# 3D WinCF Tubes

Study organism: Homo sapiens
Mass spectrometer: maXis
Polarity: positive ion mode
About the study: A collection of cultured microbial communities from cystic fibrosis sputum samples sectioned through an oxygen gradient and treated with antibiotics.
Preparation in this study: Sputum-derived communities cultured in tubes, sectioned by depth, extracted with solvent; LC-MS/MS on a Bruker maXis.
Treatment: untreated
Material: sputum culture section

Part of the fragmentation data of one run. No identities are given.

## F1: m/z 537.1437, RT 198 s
ms2 <- data.frame(mz = c(86.094, 99.040, 136.066, 137.046, 139.107, 152.996, 157.050, 187.004, 195.045, 198.974, 205.014, 205.102, 207.014, 222.774, 223.027, 223.094, 224.024, 241.036, 259.040, 280.159, 288.259, 346.019, 371.075, 371.126, 391.118, 397.926, 427.091, 517.144),
  intensity = c(115, 123, 135, 121, 127, 140, 131, 129, 123, 178, 868, 117, 119, 133, 999, 129, 117, 991, 164, 123, 127, 131, 239, 144, 142, 121, 123, 117))

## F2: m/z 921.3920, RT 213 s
ms2 <- data.frame(mz = c(112.048, 120.977, 152.053, 190.077, 275.138, 401.148, 476.383, 477.941, 515.247, 542.273, 596.984, 662.193, 678.042, 692.801, 698.716, 721.915, 729.938, 756.961, 794.037, 801.054, 802.247, 817.868, 825.092, 825.195, 871.756, 901.206, 918.920, 919.457),
  intensity = c(671, 835, 561, 862, 999, 547, 616, 452, 931, 643, 561, 575, 602, 465, 534, 616, 534, 452, 520, 520, 452, 630, 575, 684, 643, 479, 452, 588))

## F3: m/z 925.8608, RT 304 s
ms2 <- data.frame(mz = c(92.969, 167.004, 185.038, 285.089, 329.244, 445.270, 515.261, 539.116, 546.285, 561.272, 570.807, 626.332, 686.948, 692.121, 718.761, 722.208, 723.924, 733.201, 762.852, 768.975, 772.081, 788.484, 820.997, 840.010, 843.985, 850.401, 922.007, 923.008),
  intensity = c(118, 82, 84, 94, 85, 90, 75, 92, 120, 103, 75, 80, 80, 90, 110, 73, 84, 96, 101, 73, 73, 90, 85, 94, 97, 75, 999, 386))

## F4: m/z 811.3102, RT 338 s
ms2 <- data.frame(mz = c(176.064, 184.072, 216.982, 255.122, 269.819, 327.116, 409.162, 410.159, 425.135, 425.200, 426.142, 427.144, 428.861, 431.069, 441.011, 464.861, 479.817, 508.874, 574.071, 597.082, 603.526, 632.962, 657.659, 683.084, 689.306, 730.981, 763.342, 794.845),
  intensity = c(58, 146, 44, 54, 71, 57, 41, 62, 999, 43, 252, 262, 48, 44, 50, 59, 42, 42, 50, 45, 44, 51, 51, 49, 47, 47, 47, 53))

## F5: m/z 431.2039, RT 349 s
ms2 <- data.frame(mz = c(106.063, 107.081, 111.093, 114.920, 119.078, 119.993, 122.111, 133.059, 134.063, 135.073, 139.111, 145.056, 160.042, 166.904, 188.022, 202.107, 237.115, 239.158, 268.997, 277.915, 279.020, 279.116, 286.009, 297.125, 303.931, 336.924, 367.136, 413.250),
  intensity = c(90, 88, 103, 137, 84, 58, 84, 999, 201, 169, 60, 102, 121, 100, 96, 107, 117, 62, 70, 92, 107, 66, 74, 119, 78, 62, 102, 64))

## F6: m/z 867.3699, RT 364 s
ms2 <- data.frame(mz = c(151.006, 176.064, 213.096, 281.315, 325.009, 331.025, 365.192, 366.340, 378.283, 422.069, 437.195, 453.168, 454.166, 455.159, 456.168, 458.500, 460.827, 467.367, 483.136, 507.081, 516.254, 603.542, 605.123, 684.595, 725.251, 729.020, 782.706, 806.239),
  intensity = c(65, 71, 52, 50, 72, 72, 48, 57, 57, 48, 97, 999, 242, 126, 48, 45, 67, 48, 44, 54, 60, 76, 57, 70, 60, 66, 48, 56))

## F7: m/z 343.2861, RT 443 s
ms2 <- data.frame(mz = c(83.044, 96.073, 102.046, 107.077, 131.051, 153.048, 175.110, 196.071, 208.088, 214.983, 216.107, 242.285, 244.176, 252.266, 259.833, 263.731, 264.266, 265.186, 265.273, 267.112, 282.279, 283.329, 285.246, 301.137, 305.291, 306.268, 325.169, 341.315),
  intensity = c(101, 103, 110, 93, 125, 88, 106, 160, 71, 119, 92, 77, 73, 147, 77, 84, 999, 99, 158, 88, 99, 86, 77, 90, 95, 73, 106, 73))

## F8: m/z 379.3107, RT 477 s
ms2 <- data.frame(mz = c(133.034, 134.096, 154.943, 181.077, 182.081, 183.056, 183.088, 184.070, 185.128, 195.087, 196.085, 203.171, 215.147, 217.164, 219.081, 232.073, 234.837, 237.140, 257.133, 265.167, 279.130, 293.209, 297.136, 320.150, 321.289, 343.216, 377.265, 379.312),
  intensity = c(46, 58, 62, 68, 215, 54, 136, 44, 40, 45, 31, 57, 49, 43, 64, 51, 46, 41, 35, 29, 35, 55, 40, 39, 45, 31, 53, 999))

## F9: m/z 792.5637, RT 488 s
ms2 <- data.frame(mz = c(86.092, 95.080, 120.962, 124.992, 146.865, 147.988, 184.070, 185.075, 186.072, 187.137, 195.000, 246.855, 308.084, 308.317, 315.204, 343.300, 378.188, 389.168, 603.570, 604.537, 605.541, 609.361, 622.325, 655.551, 700.736, 731.229, 773.586, 790.572),
  intensity = c(137, 107, 90, 104, 90, 114, 999, 188, 118, 97, 105, 131, 97, 112, 92, 88, 111, 118, 93, 161, 204, 107, 93, 192, 107, 107, 100, 92))

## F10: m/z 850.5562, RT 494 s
ms2 <- data.frame(mz = c(106.041, 128.049, 133.130, 184.069, 185.078, 204.090, 205.085, 221.139, 262.055, 264.261, 351.253, 352.282, 383.992, 478.324, 575.510, 577.519, 594.234, 613.525, 660.430, 706.377, 711.527, 760.584, 761.583, 782.569, 790.568, 794.601, 825.578, 833.588),
  intensity = c(149, 117, 132, 999, 145, 145, 164, 125, 112, 132, 125, 125, 114, 110, 334, 110, 117, 112, 121, 121, 127, 457, 112, 149, 112, 160, 123, 123))

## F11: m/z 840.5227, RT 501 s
ms2 <- data.frame(mz = c(86.090, 99.954, 125.127, 130.944, 146.979, 154.910, 184.070, 185.075, 186.097, 247.052, 265.254, 268.273, 292.300, 352.274, 577.519, 577.676, 599.498, 723.504, 724.508, 749.482, 777.587, 778.602, 780.573, 782.570, 783.560, 784.579, 792.508, 838.666),
  intensity = c(165, 112, 92, 91, 107, 111, 999, 123, 92, 94, 99, 101, 106, 87, 134, 101, 139, 134, 124, 101, 96, 220, 119, 327, 149, 128, 92, 112))

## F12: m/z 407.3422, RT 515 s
ms2 <- data.frame(mz = c(70.034, 86.088, 86.114, 89.059, 133.081, 141.081, 144.136, 149.129, 151.097, 184.070, 198.993, 203.027, 203.174, 213.032, 246.225, 251.042, 264.265, 265.102, 265.265, 306.063, 325.844, 335.168, 349.352, 369.413, 383.884, 392.342, 405.319, 407.342),
  intensity = c(40, 61, 40, 58, 63, 63, 41, 51, 52, 238, 44, 42, 42, 45, 45, 41, 329, 59, 40, 46, 45, 46, 48, 46, 40, 47, 56, 999))

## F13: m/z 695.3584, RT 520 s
ms2 <- data.frame(mz = c(123.110, 163.109, 184.069, 186.067, 189.166, 215.159, 287.214, 337.709, 359.350, 367.212, 393.089, 440.948, 510.463, 510.858, 524.126, 525.182, 526.182, 552.541, 553.548, 581.242, 582.247, 637.307, 638.308, 650.506, 659.288, 660.295, 661.570, 693.451),
  intensity = c(106, 150, 560, 111, 117, 100, 97, 100, 104, 100, 133, 100, 130, 100, 102, 261, 142, 141, 117, 555, 292, 683, 559, 97, 999, 104, 113, 97))

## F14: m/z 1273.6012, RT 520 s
ms2 <- data.frame(mz = c(122.931, 277.120, 581.237, 582.246, 634.594, 637.190, 637.305, 637.529, 638.308, 638.435, 639.311, 640.310, 641.311, 660.265, 715.265, 760.586, 783.592, 784.559, 1273.607),
  intensity = c(51, 63, 43, 63, 53, 41, 999, 41, 667, 55, 142, 86, 46, 46, 45, 138, 46, 72, 110))

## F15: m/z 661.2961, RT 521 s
ms2 <- data.frame(mz = c(184.072, 659.289, 661.292),
  intensity = c(49, 999, 108))

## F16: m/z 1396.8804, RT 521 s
ms2 <- data.frame(mz = c(103.120, 110.144, 184.071, 308.286, 534.949, 574.586, 575.530, 575.859, 603.502, 659.271, 738.386, 756.542, 757.565, 757.648, 758.559, 759.556, 760.587, 761.589, 762.579, 765.580, 781.525, 782.555, 800.584, 804.583, 809.586, 826.552, 854.688, 1134.655),
  intensity = c(82, 89, 273, 58, 91, 57, 63, 64, 63, 67, 59, 132, 96, 72, 190, 94, 999, 504, 156, 66, 67, 131, 64, 59, 58, 63, 59, 63))

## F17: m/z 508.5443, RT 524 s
ms2 <- data.frame(mz = c(86.047, 93.067, 121.095, 127.146, 151.038, 167.071, 168.172, 169.112, 173.169, 176.993, 185.070, 186.159, 205.091, 240.075, 245.153, 246.103, 256.259, 257.266, 273.183, 299.168, 319.158, 362.204, 367.284, 375.216, 394.081, 419.159, 471.355, 508.543),
  intensity = c(137, 128, 143, 123, 177, 197, 123, 174, 140, 180, 131, 166, 183, 197, 174, 148, 146, 171, 146, 123, 126, 154, 128, 157, 128, 151, 134, 999))

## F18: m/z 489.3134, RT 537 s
ms2 <- data.frame(mz = c(89.054, 91.049, 120.081, 121.058, 140.079, 149.090, 184.074, 185.083, 196.002, 212.085, 218.270, 221.110, 231.051, 318.956, 323.098, 329.299, 341.116, 353.350, 363.167, 367.262, 400.358, 419.224, 438.289, 471.308, 487.169, 487.310, 487.367, 489.316),
  intensity = c(145, 123, 114, 111, 132, 93, 118, 93, 107, 109, 123, 118, 104, 141, 134, 152, 100, 157, 139, 93, 166, 98, 104, 107, 93, 95, 98, 999))

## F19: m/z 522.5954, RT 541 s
ms2 <- data.frame(mz = c(105.058, 124.080, 131.083, 184.073, 190.969, 211.096, 211.798, 242.291, 263.270, 270.309, 330.262, 349.233, 362.314, 375.205, 382.179, 390.211, 390.309, 391.374, 471.277, 491.346, 495.912, 520.336, 520.579, 520.976, 522.598),
  intensity = c(180, 74, 109, 126, 129, 166, 136, 166, 121, 106, 109, 57, 104, 119, 77, 84, 106, 111, 166, 79, 67, 87, 42, 59, 999))

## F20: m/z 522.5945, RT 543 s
ms2 <- data.frame(mz = c(86.094, 89.053, 98.979, 101.065, 123.117, 133.059, 140.100, 155.002, 169.035, 176.029, 181.066, 181.087, 184.074, 211.087, 213.163, 265.267, 270.313, 283.162, 297.146, 319.137, 378.315, 381.333, 418.187, 422.429, 434.394, 464.522, 477.560, 522.595),
  intensity = c(94, 95, 91, 95, 72, 79, 91, 57, 60, 71, 58, 72, 60, 55, 86, 58, 85, 89, 95, 71, 84, 68, 81, 88, 58, 102, 64, 999))

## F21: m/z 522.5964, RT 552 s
ms2 <- data.frame(mz = c(86.094, 97.097, 125.088, 127.150, 152.083, 184.077, 202.118, 242.276, 252.266, 265.245, 270.296, 270.319, 280.716, 334.990, 335.197, 365.363, 383.370, 391.383, 416.733, 426.468, 437.283, 451.116, 479.330, 489.436, 503.342, 503.414, 508.332, 522.600),
  intensity = c(103, 129, 64, 75, 89, 157, 73, 94, 102, 89, 59, 84, 65, 80, 110, 70, 91, 76, 59, 76, 70, 78, 67, 86, 60, 78, 87, 999))

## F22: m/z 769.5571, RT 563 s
ms2 <- data.frame(mz = c(74.935, 92.954, 146.978, 159.118, 177.830, 184.072, 292.215, 354.262, 482.328, 543.349, 601.510, 624.506, 625.513, 626.534, 627.534, 628.540, 629.554, 629.666, 630.557, 723.494, 725.539, 756.556, 760.585, 761.602, 766.583, 766.614, 767.531, 767.591),
  intensity = c(122, 130, 114, 110, 98, 999, 99, 95, 168, 124, 114, 192, 308, 332, 357, 294, 169, 111, 267, 107, 116, 119, 204, 119, 133, 204, 204, 101))

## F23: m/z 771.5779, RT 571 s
ms2 <- data.frame(mz = c(80.078, 157.103, 184.070, 269.007, 313.270, 332.314, 344.974, 478.372, 565.562, 577.523, 627.540, 627.602, 628.528, 629.565, 630.553, 632.657, 633.520, 633.574, 675.597, 709.523, 724.496, 733.003, 756.542, 760.583, 761.579, 768.571, 769.470, 769.599),
  intensity = c(68, 70, 999, 72, 106, 80, 70, 74, 68, 94, 335, 75, 155, 147, 211, 72, 68, 131, 93, 88, 93, 74, 113, 172, 127, 162, 87, 91))

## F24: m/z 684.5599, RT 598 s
ms2 <- data.frame(mz = c(83.078, 85.095, 89.053, 127.140, 133.080, 141.156, 155.100, 161.107, 175.104, 177.107, 178.111, 183.203, 184.072, 191.084, 223.150, 227.132, 263.217, 272.099, 297.278, 311.251, 323.283, 384.361, 385.219, 415.251, 481.449, 608.402, 667.520, 669.480),
  intensity = c(161, 207, 338, 158, 999, 185, 196, 166, 156, 443, 166, 169, 328, 177, 201, 180, 158, 161, 236, 169, 164, 156, 161, 250, 188, 212, 306, 166))

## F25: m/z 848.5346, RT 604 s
ms2 <- data.frame(mz = c(57.952, 86.092, 123.112, 146.975, 157.118, 184.071, 184.104, 185.986, 250.254, 293.201, 342.203, 506.488, 518.352, 547.406, 590.480, 599.473, 599.555, 721.465, 722.489, 723.483, 759.596, 760.574, 780.554, 781.553, 782.558, 783.558, 783.571, 845.693),
  intensity = c(111, 146, 121, 157, 121, 999, 136, 111, 195, 130, 121, 120, 111, 132, 116, 114, 136, 239, 148, 145, 189, 116, 319, 348, 280, 234, 209, 234))

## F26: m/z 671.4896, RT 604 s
ms2 <- data.frame(mz = c(83.082, 107.075, 109.096, 127.108, 137.128, 145.133, 175.152, 184.079, 205.188, 207.034, 207.925, 233.219, 241.083, 277.213, 283.256, 293.218, 301.086, 311.255, 312.288, 339.292, 381.224, 389.242, 490.122, 597.504, 637.275, 668.572, 669.469, 671.483),
  intensity = c(265, 171, 130, 183, 128, 130, 159, 128, 144, 128, 142, 142, 149, 183, 128, 132, 125, 209, 144, 188, 125, 130, 154, 140, 135, 130, 332, 999))

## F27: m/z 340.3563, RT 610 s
ms2 <- data.frame(mz = c(86.059, 86.094, 88.071, 89.068, 89.089, 97.093, 105.061, 109.094, 110.100, 113.092, 130.124, 131.094, 137.056, 138.122, 148.082, 184.068, 185.092, 212.146, 214.093, 227.187, 230.112, 270.283, 285.291, 297.163, 299.316, 313.086, 318.016, 340.355),
  intensity = c(114, 100, 350, 118, 150, 82, 100, 112, 137, 120, 120, 102, 87, 121, 114, 93, 95, 86, 78, 78, 80, 91, 89, 80, 93, 82, 127, 999))

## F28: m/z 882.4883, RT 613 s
ms2 <- data.frame(mz = c(65.071, 96.085, 228.159, 264.275, 283.020, 303.984, 305.979, 306.976, 307.986, 311.250, 311.295, 313.262, 335.252, 341.020, 368.204, 506.492, 518.480, 519.490, 521.458, 536.503, 538.523, 603.535, 699.567, 708.996, 755.345, 755.597, 781.544, 880.482),
  intensity = c(172, 163, 178, 169, 288, 262, 999, 248, 175, 175, 175, 172, 184, 184, 166, 242, 172, 186, 236, 350, 221, 221, 178, 198, 207, 181, 172, 282))

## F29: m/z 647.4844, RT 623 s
ms2 <- data.frame(mz = c(110.098, 169.048, 184.068, 229.145, 252.268, 262.257, 263.251, 264.261, 264.284, 264.316, 268.300, 283.253, 308.112, 333.190, 364.175, 373.283, 375.332, 393.226, 461.055, 475.347, 476.345, 489.353, 504.288, 507.548, 645.470, 645.598, 645.632, 647.483),
  intensity = c(133, 138, 282, 178, 147, 131, 165, 194, 129, 129, 120, 122, 126, 120, 171, 122, 138, 124, 149, 198, 124, 147, 129, 147, 289, 219, 192, 999))

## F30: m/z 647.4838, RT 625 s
ms2 <- data.frame(mz = c(81.062, 86.092, 145.047, 184.070, 184.973, 248.244, 264.262, 265.264, 282.277, 298.014, 313.269, 333.232, 333.257, 336.217, 339.279, 391.227, 392.253, 453.350, 462.349, 475.330, 479.008, 489.356, 504.427, 509.440, 537.513, 600.376, 645.473, 647.486),
  intensity = c(102, 110, 120, 226, 100, 132, 154, 146, 98, 106, 106, 110, 120, 110, 106, 142, 114, 102, 118, 112, 104, 240, 108, 100, 106, 110, 126, 999))

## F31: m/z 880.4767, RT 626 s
ms2 <- data.frame(mz = c(102.085, 165.103, 170.913, 247.193, 267.155, 274.904, 278.329, 289.983, 301.165, 305.979, 306.977, 307.996, 406.156, 429.329, 518.503, 565.231, 576.503, 586.270, 587.513, 598.482, 602.247, 603.530, 714.649, 719.631, 736.063, 756.535, 878.738, 880.470),
  intensity = c(305, 247, 389, 237, 268, 273, 284, 279, 379, 999, 300, 342, 268, 289, 268, 242, 279, 268, 331, 273, 247, 284, 263, 273, 258, 310, 252, 778))

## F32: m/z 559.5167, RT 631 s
ms2 <- data.frame(mz = c(105.067, 123.112, 135.105, 184.071, 243.224, 264.271, 268.299, 298.195, 304.177, 310.310, 327.346, 369.260, 374.977, 399.370, 405.327, 415.325, 416.404, 417.325, 436.476, 517.393, 520.424, 541.542, 553.230, 556.470, 556.582, 557.544, 557.594, 559.516),
  intensity = c(63, 69, 75, 69, 78, 55, 55, 78, 67, 52, 77, 55, 61, 68, 102, 61, 71, 71, 69, 84, 80, 64, 67, 71, 90, 55, 58, 999))

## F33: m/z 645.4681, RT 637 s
ms2 <- data.frame(mz = c(121.091, 123.072, 125.081, 131.081, 149.119, 159.060, 165.083, 222.015, 249.109, 250.120, 264.270, 269.173, 277.226, 313.265, 333.200, 352.259, 371.256, 389.238, 411.356, 443.233, 507.396, 528.571, 551.870, 574.522, 582.089, 597.518, 643.515, 645.470),
  intensity = c(141, 141, 126, 138, 141, 145, 143, 138, 133, 155, 128, 145, 187, 350, 155, 131, 180, 131, 128, 143, 153, 190, 138, 138, 141, 141, 160, 999))

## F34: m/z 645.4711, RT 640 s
ms2 <- data.frame(mz = c(124.087, 125.105, 149.131, 177.105, 205.100, 250.136, 252.127, 262.255, 264.272, 277.210, 289.307, 293.208, 308.736, 314.276, 333.207, 334.202, 340.202, 363.272, 383.163, 389.328, 392.248, 587.539, 591.480, 610.470, 621.274, 628.499, 630.574, 645.471),
  intensity = c(127, 95, 84, 105, 129, 94, 109, 103, 191, 101, 95, 157, 95, 97, 174, 109, 105, 105, 120, 140, 94, 122, 135, 88, 107, 88, 99, 999))

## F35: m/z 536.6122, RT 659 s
ms2 <- data.frame(mz = c(120.078, 136.117, 148.086, 158.966, 168.894, 175.057, 214.834, 238.994, 265.259, 268.308, 269.299, 281.293, 282.278, 282.339, 283.280, 285.014, 297.114, 299.304, 300.300, 319.089, 329.160, 335.170, 371.156, 380.350, 436.238, 492.548, 495.446, 536.615),
  intensity = c(115, 106, 146, 124, 140, 103, 117, 103, 144, 166, 122, 272, 999, 140, 205, 112, 115, 230, 223, 119, 115, 130, 117, 106, 133, 110, 128, 999))

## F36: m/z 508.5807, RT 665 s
ms2 <- data.frame(mz = c(104.002, 127.121, 133.084, 160.032, 163.003, 187.113, 202.121, 259.840, 266.291, 268.297, 270.305, 280.137, 284.316, 308.329, 309.323, 316.256, 334.819, 379.147, 381.329, 396.377, 461.934, 463.251, 492.568, 505.244, 506.326, 506.532, 506.576, 508.574),
  intensity = c(127, 143, 106, 97, 113, 143, 127, 122, 170, 97, 106, 97, 147, 154, 120, 136, 207, 124, 127, 140, 147, 136, 134, 106, 124, 106, 124, 999))

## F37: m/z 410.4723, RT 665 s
ms2 <- data.frame(mz = c(85.097, 97.093, 107.040, 128.010, 142.032, 158.972, 160.938, 184.071, 184.881, 186.067, 189.007, 190.121, 204.056, 239.091, 243.283, 250.294, 253.031, 268.127, 324.270, 334.768, 340.793, 347.108, 371.200, 391.178, 408.353, 408.857, 410.470),
  intensity = c(112, 100, 84, 164, 69, 128, 75, 119, 77, 105, 128, 61, 126, 69, 77, 128, 62, 41, 192, 119, 82, 94, 98, 61, 100, 53, 999))

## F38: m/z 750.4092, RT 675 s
ms2 <- data.frame(mz = c(101.065, 120.031, 160.130, 161.138, 184.069, 335.231, 392.300, 467.398, 488.198, 510.379, 568.537, 605.549, 605.588, 611.533, 613.483, 616.503, 631.489, 709.379, 709.480, 710.385, 711.384, 711.996, 712.378, 713.387, 742.410, 748.516, 748.597, 750.399),
  intensity = c(119, 121, 113, 97, 388, 121, 103, 105, 105, 107, 105, 131, 99, 138, 101, 107, 105, 999, 117, 564, 841, 111, 144, 144, 107, 198, 261, 152))

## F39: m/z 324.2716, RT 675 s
ms2 <- data.frame(mz = c(86.000, 98.007, 99.010, 100.017, 100.112, 104.002, 112.018, 114.016, 122.921, 126.035, 127.034, 140.051, 165.071, 169.094, 182.087, 183.121, 184.069, 196.119, 210.124, 224.055, 228.123, 237.100, 251.119, 266.987, 284.147, 322.303, 324.273),
  intensity = c(72, 113, 180, 144, 113, 91, 105, 88, 72, 108, 103, 103, 95, 72, 74, 131, 55, 96, 67, 108, 95, 95, 83, 43, 125, 58, 999))

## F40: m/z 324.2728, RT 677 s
ms2 <- data.frame(mz = c(45.939, 93.068, 98.954, 99.007, 101.005, 112.016, 164.071, 185.004, 189.126, 198.073, 200.092, 216.097, 240.155, 252.176, 263.094, 268.177, 281.147, 322.203, 324.270),
  intensity = c(78, 93, 46, 160, 50, 89, 70, 76, 49, 64, 76, 70, 63, 56, 64, 63, 50, 72, 999))

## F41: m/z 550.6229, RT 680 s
ms2 <- data.frame(mz = c(87.035, 95.080, 104.001, 152.009, 162.997, 167.063, 176.063, 183.074, 190.014, 195.962, 215.120, 241.200, 264.277, 280.265, 283.319, 296.255, 298.359, 302.211, 350.358, 448.067, 450.228, 494.564, 495.571, 507.241, 534.586, 548.233, 548.517, 550.620),
  intensity = c(218, 165, 114, 99, 119, 157, 96, 117, 140, 172, 89, 107, 127, 142, 112, 145, 112, 104, 122, 155, 96, 142, 112, 94, 140, 104, 101, 999))

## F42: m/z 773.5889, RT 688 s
ms2 <- data.frame(mz = c(119.081, 143.824, 170.026, 176.986, 184.072, 185.073, 189.016, 195.002, 197.117, 216.930, 218.126, 226.969, 247.231, 250.228, 269.245, 293.205, 321.867, 491.340, 503.089, 515.357, 577.511, 578.536, 608.366, 629.543, 636.971, 771.548, 771.603, 773.579),
  intensity = c(174, 177, 154, 157, 868, 163, 160, 137, 271, 154, 154, 140, 131, 188, 137, 214, 160, 183, 180, 134, 288, 134, 157, 214, 151, 171, 260, 999))

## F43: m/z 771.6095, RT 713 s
ms2 <- data.frame(mz = c(109.092, 132.100, 151.140, 155.086, 156.006, 177.136, 178.903, 184.070, 203.182, 204.184, 215.138, 216.192, 293.215, 341.300, 342.307, 439.375, 489.370, 494.391, 533.271, 578.536, 597.494, 627.526, 628.518, 629.546, 631.467, 660.716, 756.939, 771.604),
  intensity = c(261, 133, 126, 161, 128, 137, 128, 668, 228, 156, 123, 128, 137, 265, 126, 128, 205, 151, 168, 149, 130, 296, 170, 154, 126, 128, 126, 999))

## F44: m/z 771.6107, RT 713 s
ms2 <- data.frame(mz = c(101.041, 124.120, 125.130, 149.129, 164.006, 184.070, 191.104, 194.999, 201.150, 203.194, 226.951, 266.247, 341.311, 465.960, 467.376, 487.333, 489.372, 515.384, 517.392, 538.486, 577.547, 579.524, 590.491, 628.540, 629.540, 631.500, 769.591, 771.607),
  intensity = c(77, 82, 91, 91, 85, 348, 82, 88, 92, 80, 80, 83, 89, 79, 152, 80, 89, 110, 89, 88, 91, 110, 114, 82, 83, 79, 324, 999))

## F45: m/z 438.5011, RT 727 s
ms2 <- data.frame(mz = c(132.981, 135.101, 148.973, 158.959, 176.066, 177.149, 178.116, 194.069, 211.038, 214.258, 226.947, 227.267, 236.102, 242.279, 289.059, 304.978, 312.934, 315.136, 337.172, 338.180, 351.107, 353.136, 371.157, 382.202, 399.207, 422.437, 436.402, 438.507),
  intensity = c(118, 88, 81, 166, 139, 111, 116, 86, 127, 150, 153, 162, 69, 106, 116, 65, 99, 76, 118, 95, 81, 111, 127, 95, 143, 99, 104, 999))

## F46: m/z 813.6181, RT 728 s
ms2 <- data.frame(mz = c(146.981, 184.070, 185.068, 203.137, 300.235, 322.288, 400.186, 414.873, 457.268, 497.509, 530.315, 531.364, 533.391, 559.731, 630.660, 665.632, 667.413, 673.533, 718.492, 750.554, 754.695, 781.725, 782.586, 808.144, 809.542, 809.588, 811.632, 813.618),
  intensity = c(150, 999, 144, 144, 158, 164, 150, 150, 144, 176, 127, 138, 173, 161, 135, 173, 127, 127, 184, 141, 179, 167, 158, 138, 164, 135, 167, 282))

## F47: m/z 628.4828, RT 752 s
ms2 <- data.frame(mz = c(101.062, 134.014, 158.959, 162.021, 163.998, 215.052, 216.916, 216.957, 233.036, 281.294, 326.244, 332.935, 434.888, 440.799, 449.106, 465.012, 479.971, 512.991, 519.409, 560.495, 561.497, 564.614, 565.932, 575.387, 585.391, 625.369, 626.324, 626.559),
  intensity = c(99, 80, 164, 72, 93, 87, 85, 96, 79, 79, 79, 95, 72, 84, 71, 85, 76, 76, 80, 999, 318, 98, 91, 79, 76, 98, 121, 132))

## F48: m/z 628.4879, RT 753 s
ms2 <- data.frame(mz = c(109.098, 155.140, 162.990, 176.061, 177.107, 210.048, 298.848, 313.274, 361.236, 369.313, 387.322, 451.428, 522.537, 532.224, 551.333, 560.331, 560.501, 561.505, 562.519, 563.502, 582.478, 585.499, 604.106, 626.644),
  intensity = c(42, 48, 43, 45, 54, 40, 44, 125, 59, 43, 41, 41, 53, 42, 47, 42, 999, 350, 45, 40, 51, 45, 47, 47))

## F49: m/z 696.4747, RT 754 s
ms2 <- data.frame(mz = c(90.970, 124.120, 149.126, 162.987, 233.024, 234.021, 275.817, 311.292, 364.842, 450.229, 466.546, 509.209, 533.537, 541.413, 559.381, 560.497, 560.591, 561.508, 562.516, 576.501, 576.721, 583.471, 630.597, 631.471, 635.464, 639.514, 678.570, 694.618),
  intensity = c(57, 78, 77, 55, 50, 58, 55, 77, 90, 55, 96, 50, 57, 65, 83, 999, 87, 415, 54, 73, 56, 64, 55, 54, 63, 71, 62, 139))

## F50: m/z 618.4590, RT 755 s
ms2 <- data.frame(mz = c(158.959, 177.051, 191.139, 198.971, 213.113, 284.089, 294.158, 295.206, 327.972, 336.286, 338.246, 357.074, 378.307, 489.057, 491.068, 507.363, 510.740, 528.722, 554.985, 559.579, 560.502, 560.611, 561.503, 561.612, 562.501, 585.557, 615.574, 616.582),
  intensity = c(95, 75, 72, 81, 86, 86, 75, 62, 56, 84, 72, 72, 61, 65, 95, 75, 68, 65, 65, 58, 999, 76, 358, 59, 72, 59, 65, 101))

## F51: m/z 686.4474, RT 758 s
ms2 <- data.frame(mz = c(110.098, 115.110, 177.105, 218.164, 249.132, 258.173, 273.233, 312.359, 313.002, 341.303, 349.074, 350.427, 380.174, 426.361, 440.381, 479.430, 522.594, 547.495, 560.500, 561.397, 561.508, 562.510, 565.880, 566.774, 629.268, 643.424, 651.643, 684.594),
  intensity = c(99, 90, 111, 116, 87, 119, 102, 83, 87, 85, 90, 125, 121, 80, 88, 87, 85, 99, 999, 92, 490, 241, 88, 97, 85, 92, 93, 133))
